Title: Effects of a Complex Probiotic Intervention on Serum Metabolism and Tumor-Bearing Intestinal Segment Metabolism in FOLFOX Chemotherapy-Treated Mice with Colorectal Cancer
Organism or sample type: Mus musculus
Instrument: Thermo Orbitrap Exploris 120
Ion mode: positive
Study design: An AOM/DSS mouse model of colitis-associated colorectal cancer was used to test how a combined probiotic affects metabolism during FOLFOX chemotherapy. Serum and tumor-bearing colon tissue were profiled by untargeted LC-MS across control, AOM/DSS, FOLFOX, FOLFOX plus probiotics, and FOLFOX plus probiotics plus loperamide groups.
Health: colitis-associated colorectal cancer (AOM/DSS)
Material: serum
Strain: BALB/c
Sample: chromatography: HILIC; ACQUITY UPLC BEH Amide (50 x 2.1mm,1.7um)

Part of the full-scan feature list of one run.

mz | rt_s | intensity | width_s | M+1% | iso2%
459.177 | 51 | 1.1e5 | 5 | - | -
289.183 | 51 | 1.1e5 | 15 | - | -
414.285 | 51 | 9.7e4 | 3 | - | -
388.270 | 51 | 9.4e4 | 9 | - | -
352.129 | 51 | 8.0e4 | 9 | - | -
908.536 | 51 | 6.7e4 | 3 | - | -
197.065 | 52 | 1.9e6 | 5 | 5 | -
175.083 | 52 | 1.9e6 | 5 | - | -
144.982 | 52 | 1.0e6 | 27 | - | -
103.050 | 52 | 8.1e5 | 4 | - | -
213.038 | 52 | 4.8e5 | 5 | - | -
115.050 | 52 | 2.9e5 | 5 | - | -
85.040 | 52 | 2.3e5 | 4 | - | -
235.119 | 52 | 2.1e5 | 7 | - | -
107.967 | 52 | 1.3e5 | 7 | - | -
102.066 | 52 | 1.2e5 | 3 | - | -
644.494 | 52 | 8.4e4 | 21 | - | -
139.988 | 52 | 8.1e4 | 17 | - | -
193.046 | 52 | 7.6e4 | 5 | - | -
230.092 | 52 | 7.4e4 | 17 | - | -
658.510 | 53 | 1.7e5 | 45 | - | -
209.023 | 53 | 1.5e5 | 11 | - | -
152.071 | 53 | 1.3e5 | 25 | - | -
132.987 | 53 | 1.3e5 | 9 | - | -
312.217 | 53 | 9.6e4 | 7 | - | -
339.289 | 53 | 8.1e4 | 6 | - | -
110.060 | 53 | 7.1e4 | 19 | - | -
227.994 | 53 | 1.4e5 | 14 | - | -
246.170 | 53 | 1.3e5 | 3 | - | -
750.565 | 54 | 3.7e5 | 12 | 52 | -
293.113 | 54 | 2.3e5 | 4 | - | -
191.077 | 54 | 2.3e5 | 5 | - | -
311.183 | 54 | 1.8e5 | 3 | - | -
390.156 | 54 | 1.7e5 | 21 | - | -
239.164 | 54 | 1.4e5 | 4 | - | -
154.098 | 54 | 1.2e5 | 7 | - | -
148.072 | 54 | 9.1e4 | 3 | - | -
303.124 | 54 | 9.0e4 | 21 | - | -
512.307 | 54 | 8.7e4 | 6 | - | -
280.163 | 54 | 8.3e4 | 8 | - | -
142.123 | 54 | 8.2e4 | 18 | - | -
142.086 | 54 | 7.7e4 | 18 | - | -
170.096 | 54 | 6.9e4 | 15 | - | -
120.066 | 55 | 8.2e5 | 29 | - | -
213.059 | 55 | 7.9e5 | 5 | 10 | -
220.108 | 55 | 4.2e5 | 33 | - | -
393.225 | 55 | 3.8e5 | 11 | - | -
509.288 | 55 | 3.5e5 | 18 | 23 | -
229.033 | 55 | 3.2e5 | 5 | - | -
329.140 | 55 | 2.5e5 | 25 | - | -
353.232 | 55 | 1.8e5 | 32 | - | -
143.082 | 55 | 1.6e5 | 13 | - | -
678.470 | 55 | 1.4e5 | 15 | - | -
829.680 | 55 | 1.3e5 | 12 | - | -
174.066 | 55 | 1.2e5 | 26 | - | -
88.039 | 55 | 1.0e5 | 5 | - | -
885.549 | 55 | 9.9e4 | 5 | - | -
791.414 | 55 | 9.2e4 | 9 | - | -
829.555 | 55 | 8.8e4 | 9 | - | -
856.583 | 55 | 8.7e4 | 8 | - | -
199.108 | 55 | 8.5e4 | 16 | - | -
473.266 | 55 | 8.4e4 | 5 | - | -
547.244 | 55 | 8.4e4 | 6 | - | -
115.087 | 55 | 8.4e4 | 7 | - | -
872.560 | 55 | 8.4e4 | 5 | - | -
351.145 | 55 | 7.6e4 | 6 | - | -
352.321 | 55 | 7.2e4 | 10 | - | -
88.503 | 55 | 7.2e4 | 4 | - | -
350.113 | 55 | 7.1e4 | 9 | - | -
70.029 | 55 | 6.9e4 | 16 | - | -
359.125 | 55 | 6.4e4 | 4 | - | -
145.076 | 55 | 8.8e5 | 5 | - | -
457.023 | 55 | 8.4e5 | 6 | 14 | 8
441.049 | 55 | 6.5e5 | 6 | 15 | -
203.081 | 55 | 4.5e5 | 49 | - | -
300.253 | 55 | 3.1e5 | 5 | - | -
407.183 | 55 | 2.1e5 | 11 | - | -
204.077 | 55 | 1.8e5 | 26 | - | -
391.209 | 55 | 1.8e5 | 15 | - | -
139.123 | 55 | 1.2e5 | 26 | - | -
907.529 | 55 | 1.2e5 | 20 | - | -
679.261 | 55 | 1.2e5 | 11 | - | -
347.150 | 55 | 1.1e5 | 8 | - | -
531.308 | 55 | 9.6e4 | 13 | - | -
802.629 | 55 | 8.9e4 | 19 | - | -
603.535 | 55 | 8.5e4 | 15 | - | -
410.203 | 55 | 7.9e4 | 5 | - | -
601.278 | 55 | 7.6e4 | 9 | - | -
364.142 | 55 | 7.0e4 | 9 | - | -
289.064 | 56 | 8.4e5 | 13 | 14 | -
137.046 | 56 | 6.7e5 | 5 | - | -
258.984 | 56 | 3.2e5 | 6 | - | -
274.958 | 56 | 2.5e5 | 6 | - | -
472.997 | 56 | 2.4e5 | 5 | - | -
98.071 | 56 | 1.5e5 | 42 | - | -
243.010 | 56 | 1.5e5 | 7 | - | -
531.270 | 56 | 1.5e5 | 15 | - | -
355.246 | 56 | 1.1e5 | 3 | - | -
479.005 | 56 | 1.1e5 | 5 | - | -
494.979 | 56 | 1.1e5 | 3 | - | -
722.567 | 56 | 6.1e4 | 6 | - | -
130.159 | 57 | 7.0e5 | 5 | - | -
103.039 | 57 | 1.8e5 | 27 | - | -
130.050 | 57 | 1.4e5 | 29 | - | -
851.638 | 57 | 1.2e5 | 17 | - | -
279.232 | 57 | 9.9e4 | 10 | - | -
204.048 | 57 | 8.3e4 | 10 | - | -
206.093 | 57 | 8.1e4 | 13 | - | -
596.416 | 57 | 8.1e4 | 15 | - | -
541.451 | 57 | 6.6e4 | 11 | - | -
150.112 | 57 | 1.9e6 | 4 | 6 | -
222.058 | 57 | 5.7e5 | 9 | - | -
650.439 | 57 | 1.5e5 | 18 | - | -
184.003 | 57 | 1.3e5 | 17 | - | -
292.158 | 57 | 1.3e5 | 18 | - | -
253.155 | 57 | 6.8e4 | 7 | - | -
321.060 | 58 | 6.2e5 | 7 | 13 | -
180.102 | 58 | 8.2e4 | 7 | - | -
151.061 | 59 | 8.2e5 | 6 | - | -
283.103 | 59 | 5.3e5 | 7 | - | -
305.085 | 59 | 4.7e5 | 6 | - | -
181.028 | 59 | 3.2e5 | 26 | - | -
90.055 | 59 | 3.1e5 | 33 | - | -
142.035 | 59 | 1.0e5 | 19 | - | -
153.058 | 59 | 8.9e4 | 4 | - | -
138.055 | 59 | 4.1e5 | 5 | - | -
186.076 | 59 | 3.8e5 | 5 | - | -
425.158 | 59 | 1.1e5 | 5 | - | -
299.089 | 59 | 9.8e4 | 22 | - | -
453.343 | 59 | 9.6e4 | 9 | - | -
98.060 | 59 | 8.3e4 | 8 | - | -
144.066 | 59 | 7.6e4 | 17 | - | -
361.129 | 59 | 6.7e4 | 11 | - | -
227.162 | 59 | 5.8e4 | 9 | - | -
114.091 | 60 | 4.6e5 | 29 | - | -
226.068 | 60 | 1.1e5 | 4 | - | -
409.183 | 60 | 9.8e4 | 5 | - | -
500.189 | 60 | 7.2e4 | 3 | - | -
140.002 | 61 | 6.7e5 | 25 | - | -
158.012 | 61 | 2.4e5 | 24 | - | -
156.138 | 61 | 7.6e4 | 19 | - | -
124.024 | 61 | 6.4e4 | 9 | - | -
777.613 | 61 | 5.8e4 | 4 | - | -
910.539 | 61 | 5.1e4 | 3 | - | -
233.092 | 62 | 4.0e5 | 30 | - | -
273.064 | 62 | 3.4e5 | 8 | - | -
517.204 | 62 | 1.6e5 | 4 | - | -
234.101 | 62 | 1.5e5 | 5 | - | -
217.097 | 62 | 1.3e5 | 5 | - | -
757.592 | 62 | 1.3e5 | 13 | - | -
401.149 | 62 | 8.8e4 | 5 | - | -
236.105 | 62 | 8.4e4 | 4 | - | -
195.149 | 62 | 8.0e4 | 11 | - | -
251.103 | 62 | 7.6e4 | 9 | - | -
202.974 | 62 | 5.9e4 | 4 | - | -
106.040 | 62 | 5.8e4 | 5 | - | -
176.071 | 63 | 2.4e6 | 6 | 13 | -
222.020 | 63 | 1.2e6 | 5 | - | -
257.090 | 63 | 3.7e5 | 7 | - | -
206.081 | 63 | 2.3e5 | 6 | - | -
375.130 | 63 | 1.9e5 | 7 | - | -
418.164 | 63 | 1.8e5 | 3 | - | -
469.208 | 63 | 1.2e5 | 5 | - | -
224.017 | 63 | 1.0e5 | 5 | - | -
249.087 | 63 | 8.5e4 | 6 | - | -
123.941 | 63 | 8.4e4 | 9 | - | -
204.066 | 63 | 7.6e4 | 3 | - | -
183.061 | 63 | 6.4e4 | 8 | - | -
282.222 | 63 | 6.2e4 | 7 | - | -
659.514 | 63 | 5.6e4 | 9 | - | -
745.592 | 63 | 5.5e4 | 5 | - | -
206.046 | 63 | 9.4e5 | 5 | - | -
199.001 | 63 | 5.1e5 | 30 | - | -
160.060 | 63 | 4.3e5 | 31 | - | -
104.107 | 63 | 3.4e5 | 7 | - | -
158.972 | 63 | 2.5e5 | 13 | - | -
165.051 | 63 | 2.4e5 | 27 | - | -
386.200 | 63 | 2.0e5 | 10 | - | -
157.975 | 63 | 1.4e5 | 20 | - | -
107.967 | 63 | 1.3e5 | 9 | - | -
98.975 | 63 | 1.3e5 | 21 | - | -
248.103 | 63 | 5.8e4 | 3 | - | -
354.337 | 63 | 5.5e4 | 9 | - | -
199.999 | 64 | 3.8e5 | 13 | - | -
512.467 | 64 | 2.7e5 | 13 | 38 | -
176.983 | 64 | 9.4e4 | 11 | - | -
248.128 | 64 | 8.0e4 | 7 | - | -
482.324 | 64 | 7.7e4 | 11 | - | -
159.063 | 64 | 6.8e4 | 6 | - | -
116.107 | 64 | 6.6e4 | 9 | - | -
172.153 | 64 | 6.4e4 | 10 | - | -
564.359 | 64 | 6.1e4 | 7 | - | -
289.091 | 64 | 5.7e4 | 4 | - | -
270.013 | 64 | 5.6e4 | 3 | - | -
154.134 | 64 | 5.2e4 | 4 | - | -
139.915 | 65 | 1.7e5 | 11 | - | -
89.071 | 65 | 1.3e5 | 27 | - | -
293.029 | 65 | 1.3e5 | 5 | - | -
174.185 | 65 | 1.3e5 | 4 | - | -
215.064 | 65 | 9.9e4 | 13 | - | -
